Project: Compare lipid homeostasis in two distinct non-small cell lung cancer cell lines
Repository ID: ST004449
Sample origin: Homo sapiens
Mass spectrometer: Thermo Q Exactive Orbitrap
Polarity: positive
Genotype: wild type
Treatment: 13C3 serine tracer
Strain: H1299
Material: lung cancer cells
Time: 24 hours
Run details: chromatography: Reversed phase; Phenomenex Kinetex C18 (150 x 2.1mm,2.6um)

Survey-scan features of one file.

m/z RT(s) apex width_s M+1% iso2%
332.3312 396 2.8e7 8 25 3
329.3163 405 2.3e6 6 22 2
487.3556 405 1.7e6 6 25 4
494.3242 406 2.9e6 7 26 4
433.3312 407 1.6e6 406 29 -
363.1963 409 2.3e6 8 19 4
358.2410 409 2.2e6 7 19 4
403.2326 411 3.2e6 5 23 2
297.1637 412 1.9e6 6 24 3
544.3398 416 2.0e6 6 31 5
487.3555 417 1.5e7 6 26 4
509.3375 417 2.9e6 5 22 3
332.3208 418 1.7e6 7 20 2
574.3399 419 6.2e6 5 28 5
614.3324 419 2.3e6 5 24 5
592.3505 419 1.7e6 5 29 6
539.3116 421 1.8e6 7 25 5
517.3297 422 8.4e6 6 25 4
307.3335 422 7.8e6 6 19 1
289.3230 422 6.1e6 6 18 2
502.2928 422 2.5e6 6 31 16
326.3780 422 1.9e6 8 22 4
445.3084 422 6.4e6 5 22 3
311.1792 422 1.7e6 5 23 3
300.2896 423 1.9e6 6 25 17
282.2791 423 1.8e6 7 25 16
544.3398 426 2.4e6 6 29 5
486.3237 428 4.5e6 5 26 3
504.3342 428 3.1e6 5 26 4
526.3160 428 3.1e6 5 23 4
468.3131 428 2.2e6 5 24 4
332.3207 428 1.7e6 5 20 2
526.2931 432 2.2e6 6 30 13
502.2928 432 4.7e6 5 29 13
496.3399 433 8.8e6 6 26 4
309.3491 434 1.0e7 7 20 2
311.1793 445 2.3e6 9 26 3
496.3399 447 3.7e7 6 27 5
518.3218 447 7.5e6 6 27 4
522.3554 449 1.2e7 6 30 5
544.3374 449 2.2e6 6 26 4
360.3623 454 2.3e6 10 29 3
315.1745 455 5.7e7 6 26 3
337.1561 455 8.7e6 6 25 2
522.3556 462 2.1e7 6 30 5
544.3374 462 4.1e6 6 28 5
515.3872 463 2.8e6 6 26 4
480.3085 468 2.9e6 6 32 25
473.3398 470 1.9e6 6 22 3
379.2378 472 5.0e6 6 26 3
650.4393 472 3.1e6 11 34 7
250.0862 472 3.1e6 6 18 1
362.2113 472 2.1e6 5 26 3
420.3312 473 3.1e7 5 24 3
403.3053 473 5.2e6 6 24 3
425.2868 473 2.1e6 6 23 3
602.3713 475 2.8e6 6 28 6
515.3870 478 2.8e7 6 28 5
537.3688 478 5.8e6 6 27 4
545.3610 478 3.1e6 7 26 5
482.3609 478 2.5e6 6 25 4
438.2979 484 1.6e6 6 23 6
473.3400 484 1.3e7 6 24 4
495.3219 485 3.2e6 6 23 3
514.3554 485 2.0e6 6 27 5
532.3659 485 1.7e6 5 24 4
301.2114 488 2.7e6 6 19 -
371.1015 489 1.9e6 6 - -
524.3712 496 2.6e6 6 29 4
637.3057 505 6.9e6 6 36 7
654.3323 505 6.9e6 6 37 7
256.2635 506 4.3e6 5 17 1
313.2736 511 3.5e6 5 22 -
353.2661 511 2.9e6 5 20 2
331.2841 511 1.9e6 5 19 2
524.3713 512 2.1e7 6 30 5
546.3531 512 4.3e6 6 27 4
482.3243 518 2.3e6 6 37 -
353.2662 522 8.6e6 6 21 2
313.2736 522 7.8e6 6 21 2
331.2842 522 7.6e6 6 22 2
464.3735 526 2.3e6 6 31 5
282.2792 526 2.2e6 5 19 2
357.2999 539 3.5e6 4 23 2
379.2818 539 3.3e6 4 22 2
543.4193 546 1.2e7 6 31 6
565.4010 546 2.4e6 6 28 5
628.1959 548 2.4e6 6 58 39
501.3723 552 4.5e6 6 27 5
657.2349 597 3.6e6 6 29 7
702.2150 604 2.8e6 5 65 50
803.5449 623 2.4e6 4 52 15
776.2318 654 2.9e6 6 73 58
678.9024 658 3.0e6 6 87 -
1378.7812 658 2.4e6 5 76 46
1356.7995 658 1.8e6 5 77 48
675.6756 659 1.5e7 5 49 12
621.3100 663 2.1e6 5 34 6
862.6251 664 3.3e6 6 57 35
1153.7212 664 2.6e6 5 70 47
1175.7030 664 2.3e6 5 72 49
540.5036 669 3.1e6 6 37 7
725.5129 675 2.0e6 9 44 10
540.5036 680 4.6e6 5 39 7
776.5804 682 2.2e6 6 47 11
549.4877 689 6.8e6 7 39 8
831.4997 689 2.5e6 7 43 11
843.5146 689 2.5e6 13 51 13
838.5595 689 1.8e6 6 51 14
760.5567 694 1.9e6 6 47 11
737.5063 696 1.7e6 11 40 9
850.2508 698 2.9e6 5 75 57
575.5029 699 1.9e7 6 41 8
857.5144 699 5.8e6 7 46 13
835.5329 699 4.2e6 6 49 13
852.5592 699 2.5e6 6 51 13
881.5145 705 4.9e6 5 48 11
859.5327 705 4.7e6 5 49 15
599.5029 705 1.3e7 6 44 9
876.5592 705 3.2e6 5 48 13
893.6744 708 2.0e6 6 51 15
763.5216 708 1.6e6 14 - -
750.5635 709 1.9e6 6 43 10
697.5245 711 2.7e6 6 44 28
649.5182 711 1.7e6 5 46 11
568.5340 712 8.8e6 5 40 7
634.4797 712 2.7e6 6 37 9
828.5636 712 1.6e6 5 42 11
675.5429 712 5.7e7 6 47 28
625.5184 713 3.3e7 6 45 10
885.5483 713 1.3e7 6 51 16
614.3816 713 2.5e6 6 73 -
902.5749 714 1.1e7 6 53 15
907.5300 714 7.4e6 7 50 14
753.5429 718 4.8e6 8 41 11
672.5408 718 2.0e6 6 54 41
678.5064 719 5.1e7 6 41 10
700.4881 719 3.3e6 6 38 7
855.6528 720 7.8e6 5 48 14
780.5380 720 5.2e6 7 47 11
877.6347 720 3.7e6 6 48 13
589.5186 720 2.3e6 6 40 -
752.5222 720 1.7e6 6 41 11
568.5343 721 1.2e7 6 41 7
757.5744 721 1.8e6 5 40 9
601.5186 721 3.5e6 7 43 9
762.5301 721 2.3e6 5 38 -
551.5030 722 9.2e6 6 39 7
833.5148 722 1.8e6 5 41 13
811.5329 722 1.8e6 6 49 64
1087.6860 723 2.0e6 6 65 38
701.5590 725 6.0e7 7 44 13
710.6146 725 5.9e7 6 44 11
723.5400 725 3.8e6 4 42 12
732.5966 725 3.7e6 5 48 12
1065.7040 725 1.9e6 7 53 32
1055.7155 726 1.8e6 5 54 21
613.5183 726 1.9e6 6 51 12
1033.7336 727 4.0e6 6 57 19
1046.6593 728 4.2e6 6 63 42
1006.6666 729 2.0e6 5 62 38
1024.6775 729 1.5e7 5 63 35
806.5537 730 2.5e6 9 50 -
698.5565 730 3.7e6 6 42 12
704.5220 731 1.1e8 7 42 10
854.5748 731 8.7e6 7 48 14
726.5037 731 3.5e6 8 40 -
577.5187 732 8.5e7 7 42 8
837.5483 732 1.6e7 7 48 16
859.5301 732 8.7e6 8 44 12
677.5591 732 2.0e6 5 56 79
924.2697 734 2.5e6 5 82 67
657.2344 736 5.1e6 6 27 7
787.5187 736 2.0e6 8 40 -
763.5309 736 9.9e6 9 58 -
689.5588 737 4.0e7 6 43 13
765.5374 737 2.5e7 9 39 9
762.5275 737 6.8e6 9 - -
749.5320 738 3.2e6 6 41 9
771.5137 738 2.4e6 6 43 13
766.5579 738 4.0e6 5 45 11
667.5613 738 3.6e6 7 40 9
603.5342 740 5.2e7 7 45 10
863.5641 740 1.2e7 6 55 15
693.5997 740 1.1e7 5 43 9
880.5911 740 9.0e6 6 48 13
675.5892 740 5.2e6 5 39 11
885.5459 740 4.7e6 7 51 -
730.5377 742 1.2e8 9 45 12
778.5374 742 8.2e6 7 46 -
752.5193 742 3.9e6 5 45 -
884.6063 743 3.8e6 4 56 39
911.5647 743 2.0e6 5 64 -
692.5219 743 1.7e7 6 41 9
651.5339 743 5.4e6 5 44 -
928.5905 743 2.1e6 5 65 -
862.6247 744 4.2e7 5 55 35
844.6139 744 6.1e6 5 61 38
520.5084 744 2.5e6 5 42 24
627.5344 745 1.3e8 6 46 11
887.5642 745 4.8e7 6 52 15
531.4074 745 9.0e6 5 31 5
904.5908 746 3.5e7 6 51 15
688.4905 746 2.4e6 7 50 30
754.5377 747 1.6e7 6 47 11
909.5459 747 7.2e6 8 54 16
805.5745 747 3.4e6 10 51 14
792.5782 748 2.3e6 5 45 14
809.6054 748 3.2e6 5 48 14
791.5533 749 1.5e7 15 - -
620.5659 749 1.1e7 5 44 9
839.5533 749 7.9e6 8 42 -
664.5272 749 7.2e6 5 38 9
789.5467 749 5.6e6 15 60 -
788.5432 749 4.6e6 16 - -
837.5478 749 3.1e6 8 56 -
836.5437 749 1.7e6 9 - -
591.5344 752 4.8e6 7 37 9
856.5953 752 2.1e6 6 46 12
804.5536 752 2.4e7 7 49 13
815.5530 752 7.3e6 9 46 -
792.5565 752 6.3e6 15 27 -
813.5486 752 2.4e6 8 66 -
812.5438 752 2.0e6 9 - -
653.5500 754 5.7e6 6 46 11
516.4255 754 5.1e6 5 31 5
930.6079 754 2.1e6 7 49 19
718.5379 754 3.4e7 6 43 11
913.5800 754 2.1e6 6 57 -
564.4289 754 1.9e6 5 30 6
808.5693 755 1.8e7 7 49 13
762.5062 756 2.1e6 5 57 37
723.5687 757 4.5e7 5 44 10
756.5531 757 4.0e7 6 47 12
780.5533 757 3.7e7 6 46 12
779.5537 757 3.5e6 8 - -
778.5352 757 1.8e6 5 36 -
722.5631 757 1.7e6 5 - -
802.5352 757 1.6e6 5 45 -
781.5737 757 6.1e6 8 43 13
777.5467 757 1.7e6 8 - -
636.4958 758 2.2e6 6 36 9
596.5654 758 1.8e7 5 40 8
768.5788 758 1.9e6 5 53 13
738.5057 759 7.5e6 6 - -
785.6056 759 2.4e6 6 47 13
681.5222 759 7.7e6 6 40 9
841.5688 759 3.0e6 17 - -
690.5433 759 1.8e6 9 42 -
629.5498 760 1.3e7 7 46 12
889.5797 760 4.3e6 7 54 -
1406.1423 760 4.0e6 4 105 92
906.6069 760 2.7e6 8 51 18
739.5093 760 3.4e6 6 71 -
703.5749 761 5.1e8 7 49 32
725.5558 761 1.5e7 7 48 -
842.5722 761 1.6e6 9 27 -
579.5341 762 1.4e7 6 41 7
646.5814 763 3.1e6 6 48 12
682.5614 764 2.1e7 5 52 44
722.5527 764 3.9e6 5 41 33
520.5083 764 3.8e6 5 43 -
538.5189 764 2.3e6 6 43 -
522.5149 764 1.7e6 5 25 -
700.5728 764 4.8e7 5 52 45
854.5688 764 8.5e6 5 56 11
808.5694 765 1.7e7 7 44 12
653.5497 765 1.8e6 7 48 -
744.5530 765 2.1e7 11 44 12
780.5533 766 4.8e7 7 47 -
728.5193 766 1.7e7 6 39 -
814.5593 766 3.3e6 10 - -
802.5355 766 1.9e6 6 42 -
706.5379 767 4.1e8 6 44 11
817.5689 767 7.9e6 10 - -
1412.0693 767 6.4e6 4 82 39
681.5773 767 5.4e6 7 40 7
815.5621 767 3.3e6 8 56 -
830.5690 768 1.0e7 8 49 14
536.1650 769 5.7e6 5 37 25
768.5535 769 4.8e6 6 43 12
605.5500 769 7.9e7 6 44 10
657.2344 769 3.5e6 6 27 -
740.5126 769 2.0e6 6 39 9
865.5797 770 1.5e7 6 50 18
882.6065 770 7.9e6 5 53 15
887.5617 770 5.3e6 7 52 -
731.6916 770 5.2e6 12 47 13
543.5471 772 3.3e7 5 35 7
706.5822 772 2.8e6 3 - -
525.5366 772 6.3e7 5 38 7
738.6460 772 4.6e7 4 46 9
729.5908 772 1.3e7 4 41 11
834.5847 772 6.5e6 5 55 14
818.5701 772 6.4e6 7 40 13
565.5290 772 5.0e6 4 32 9
524.5305 772 4.8e6 4 - -
542.5409 772 2.4e6 4 - -
678.5422 772 2.0e6 4 37 11
806.5687 773 6.9e7 5 53 -
782.5688 773 4.2e7 5 - -
625.5507 773 7.5e6 4 35 8
880.5847 773 3.7e6 5 61 -
518.4927 773 2.9e6 4 41 14
915.5953 773 2.6e6 6 60 19
812.5403 773 2.0e6 12 74 -
740.5569 773 1.9e6 5 40 10
536.5031 773 1.8e6 4 38 11
932.6216 774 2.0e6 6 55 24
793.5685 774 6.8e7 11 - -
791.5620 774 3.1e7 10 49 -
655.5652 774 7.9e6 5 40 11
790.5586 775 3.5e7 10 - -
815.5493 775 3.2e6 11 38 -
732.5537 776 1.1e9 8 45 11
1464.1000 776 3.2e7 6 87 41
794.5713 776 3.1e7 10 26 6
754.5347 777 2.8e7 9 41 -
764.5214 777 7.1e6 7 48 -
857.5878 777 3.6e6 8 - -
856.5844 778 6.0e6 10 - -
705.5904 779 1.9e7 6 50 68
690.5063 779 1.5e7 6 49 45
756.5398 779 2.0e6 6 17 -
770.5684 779 7.2e6 9 48 -
631.5653 780 7.2e6 10 40 11
841.5783 781 2.7e6 7 53 -
843.5843 781 5.3e6 9 46 12
891.5950 781 1.8e6 6 - -
717.5902 782 7.4e6 6 46 22
840.5748 782 2.6e6 9 - -
733.9570 783 3.1e6 5 106 -
819.5850 783 2.8e6 17 - -
681.5805 783 2.3e6 5 41 13
651.5665 783 1.5e7 6 41 9
816.5739 783 1.7e6 13 - -
1490.1159 784 6.0e6 6 90 41
1518.1384 785 5.1e6 7 - -
809.5766 785 2.4e6 4 - -
828.5507 786 3.7e6 7 51 -
758.5694 786 6.8e8 10 47 12
806.5688 786 1.2e8 7 52 -
780.5510 786 2.1e7 11 46 -
1516.1315 786 1.3e7 6 87 -
1564.1315 786 4.4e6 8 78 50
1519.1410 786 2.3e6 6 26 -
890.6554 786 1.8e6 6 - -
972.7343 787 2.1e6 6 85 -
716.5223 787 4.1e7 7 46 32
764.5573 788 4.3e6 6 47 -
738.5042 788 1.7e6 6 56 -
720.5534 788 3.5e7 6 44 9
764.5213 788 1.2e7 5 54 54
1540.1318 789 7.1e6 6 - -
785.5771 789 5.9e6 5 16 -
782.5690 790 2.9e8 6 50 -
690.5429 790 1.8e7 6 37 4
722.5117 790 1.7e7 6 42 15
804.5510 790 9.4e6 7 45 -
1541.1350 790 6.7e6 6 53 22
740.5226 791 3.5e7 6 61 74
1590.1474 792 2.3e6 6 92 -
762.5035 792 1.6e6 5 55 -
832.5847 793 1.2e8 6 53 16
766.5736 793 8.4e6 5 45 14
854.5666 793 4.9e6 5 52 12
869.6000 793 1.7e6 12 55 -
692.5587 794 3.3e7 5 41 11
790.5381 795 2.8e7 6 57 41
1567.1507 796 2.1e6 6 - -
830.5667 797 8.7e6 8 47 -
1555.1512 797 2.2e6 5 - -
1616.1633 797 2.1e6 6 117 60
746.5698 798 1.8e8 7 46 11
808.5848 798 2.8e8 7 51 15
751.6006 798 5.3e7 6 43 11
1554.1474 798 2.3e6 5 - -
750.5955 798 2.0e6 5 - -
784.5849 799 2.7e8 12 49 14
709.5538 799 1.5e7 6 40 10
788.5195 799 3.8e6 7 - -
1592.1631 799 3.5e6 5 101 45
1530.1474 799 2.0e6 6 87 51
766.5382 799 1.0e8 6 57 48
1568.1600 799 2.1e6 8 98 -
625.5188 799 1.8e6 7 48 10
544.4570 799 1.7e6 6 - -
716.5589 800 1.9e7 7 49 -
858.6009 800 3.3e6 15 - -
742.5386 801 1.9e7 8 50 38
789.5231 801 2.2e6 7 35 -
674.5118 801 3.9e6 6 42 -
859.6040 801 1.8e6 15 - -
793.5929 801 1.8e6 7 - -
633.5814 802 4.6e6 6 49 11
704.5225 802 3.8e6 9 49 -
718.5745 804 5.5e7 7 46 10
731.6063 804 2.7e7 5 50 22
520.5087 804 2.3e7 5 47 -
538.5192 804 1.2e7 5 53 -
